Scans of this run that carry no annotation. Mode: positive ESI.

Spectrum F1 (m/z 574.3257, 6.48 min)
{"data": [[389.305,100],[184.074,61],[390.307,34],[315.268,31],[104.107,22],[173.022,22],[402.303,20],[297.253,17],[106.049,14],[98.984,11],[260.052,11],[185.077,10],[105.110,9],[149.135,9],[145.101,9],[121.102,8],[217.195,8],[203.181,7],[242.045,7],[554.355,7],[572.366,7],[173.128,6],[105.070,6],[135.117,6],[133.101,6],[174.026,6],[119.083,6],[159.121,6]]}

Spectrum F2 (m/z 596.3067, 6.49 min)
{"data": [[509.265,100],[389.310,54],[510.264,45],[491.246,33],[282.034,31],[207.999,23],[104.109,21],[578.283,20],[535.271,18],[339.659,17],[550.218,16],[387.183,16],[507.221,15],[540.690,15],[120.965,15],[264.899,15],[123.118,14],[283.982,14],[307.144,14],[437.734,14],[429.301,14],[509.370,14],[196.995,13],[246.964,13],[357.214,13],[411.283,13],[162.937,13],[167.975,13]]}

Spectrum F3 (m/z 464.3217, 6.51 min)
{"data": [[292.300,100],[293.300,49],[310.308,48],[390.275,27],[445.287,19],[125.004,16],[428.831,14],[388.256,13],[462.285,13],[98.103,13],[133.103,13],[276.075,13],[347.261,13],[441.250,13],[446.304,13],[95.077,12],[320.134,12],[329.195,12],[192.151,12],[341.414,12],[355.035,12],[364.400,12],[388.997,12],[418.285,12],[96.079,12],[121.099,12],[133.069,12],[135.118,11]]}

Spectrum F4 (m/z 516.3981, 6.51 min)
{"data": [[132.103,100],[104.106,52],[223.210,43],[66.943,40],[353.283,38],[513.302,35],[184.072,34],[137.096,34],[220.034,34],[231.141,32],[419.258,30],[166.059,30],[226.954,29],[408.175,29],[96.042,29],[291.194,29],[105.107,28],[405.834,27],[363.178,27],[373.259,27],[293.211,25],[378.282,25],[259.078,24],[429.239,24],[198.058,23],[277.078,23],[389.999,23],[209.077,23]]}

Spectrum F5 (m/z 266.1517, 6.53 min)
{"data": [[156.034,100],[131.005,69],[149.009,56],[145.042,25],[140.029,23],[117.059,22],[110.013,21],[176.122,21],[128.987,20],[138.027,20],[162.990,20],[203.024,20],[247.950,19],[191.024,18],[178.063,18],[204.026,18],[119.014,18],[189.065,18],[147.026,17],[97.026,16],[109.028,16],[233.042,16],[221.101,16],[161.993,15],[217.030,15],[112.989,15],[237.023,15],[217.051,14]]}

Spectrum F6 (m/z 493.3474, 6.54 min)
{"data": [[313.273,100],[239.237,59],[257.248,23],[240.241,19],[109.099,15],[314.276,14],[127.150,11],[491.368,11],[111.118,10],[184.077,10],[95.085,10],[97.100,9],[275.257,9],[331.281,9],[491.306,8],[258.262,8],[315.283,7],[321.243,7],[161.060,7],[263.197,7],[101.024,6],[93.068,6],[151.144,6],[137.130,5],[333.274,5],[123.115,5],[240.270,5],[221.230,5]]}

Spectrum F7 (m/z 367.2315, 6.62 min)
{"data": [[163.149,100],[143.087,98],[129.068,82],[119.086,68],[104.059,62],[125.097,58],[159.101,56],[122.099,54],[267.164,53],[173.093,52],[176.108,52],[321.135,52],[137.124,50],[185.132,50],[266.046,50],[317.153,50],[93.070,49],[155.088,49],[132.093,48],[146.017,48],[213.160,48],[347.260,48],[208.128,47],[103.055,46],[158.106,46],[115.053,45],[145.037,45],[187.076,45]]}

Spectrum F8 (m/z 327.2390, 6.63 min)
{"data": [[133.101,100],[117.070,88],[143.084,66],[171.115,54],[119.085,54],[121.101,52],[129.069,50],[201.163,44],[145.101,43],[159.116,39],[147.116,39],[144.087,31],[309.217,31],[141.070,30],[162.137,30],[91.054,30],[267.213,29],[107.085,27],[115.052,27],[199.146,26],[161.131,26],[217.115,22],[263.181,21],[152.057,20],[170.104,19],[123.117,19],[168.091,19],[188.163,19]]}

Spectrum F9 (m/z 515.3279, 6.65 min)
{"data": [[341.186,100],[451.154,75],[107.965,52],[133.067,49],[366.145,49],[361.162,47],[343.231,45],[368.132,44],[272.171,44],[217.118,42],[251.115,41],[353.275,40],[177.169,40],[104.108,38],[159.117,38],[325.214,38],[122.101,37],[251.052,37],[345.090,36],[184.069,35],[365.255,35],[171.009,35],[459.311,35],[493.863,35],[177.036,34],[244.001,34],[313.188,34],[151.008,33]]}

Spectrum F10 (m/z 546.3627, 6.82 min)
{"data": [[487.278,100],[104.107,36],[488.279,30],[461.260,17],[489.283,13],[319.152,11],[506.588,11],[375.176,10],[366.717,10],[462.270,10],[433.248,10],[463.325,10],[204.052,10],[184.074,10],[381.292,9],[129.068,9],[208.000,9],[267.132,9],[341.302,9],[342.306,9],[400.006,9],[443.257,9],[106.071,9],[372.759,8],[543.367,8],[394.888,8],[235.127,8],[277.973,8]]}

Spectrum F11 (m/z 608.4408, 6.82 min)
{"data": [[184.074,100],[605.424,19],[606.429,19],[185.077,16],[482.363,6],[124.999,6],[186.075,6],[277.214,5],[606.250,5],[225.984,5],[506.329,5],[104.108,5],[312.063,5],[364.301,5],[450.821,5],[300.052,5],[330.215,5],[137.061,5],[191.107,5],[341.215,4],[533.306,4],[209.074,4],[293.156,4],[392.231,4],[194.098,4],[329.201,4],[442.154,4],[456.956,4]]}

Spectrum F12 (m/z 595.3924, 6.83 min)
{"data": [[184.074,100],[496.352,68],[301.143,67],[99.046,65],[329.145,65],[135.007,61],[232.040,59],[104.112,58],[353.155,58],[593.421,58],[331.141,57],[373.236,57],[221.119,55],[419.237,55],[267.115,54],[321.228,54],[461.220,53],[307.028,52],[447.922,52],[487.383,52],[137.061,47],[165.121,47],[367.125,47],[395.208,47],[317.171,46],[574.335,46],[283.100,45],[471.820,44]]}

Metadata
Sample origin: Acropora yongei
Instrument: maXis
Method: C18 UPLC, positive ESI, maXis Q-TOF
Material: coral tissue extract
Extract: 70% methanol
Study: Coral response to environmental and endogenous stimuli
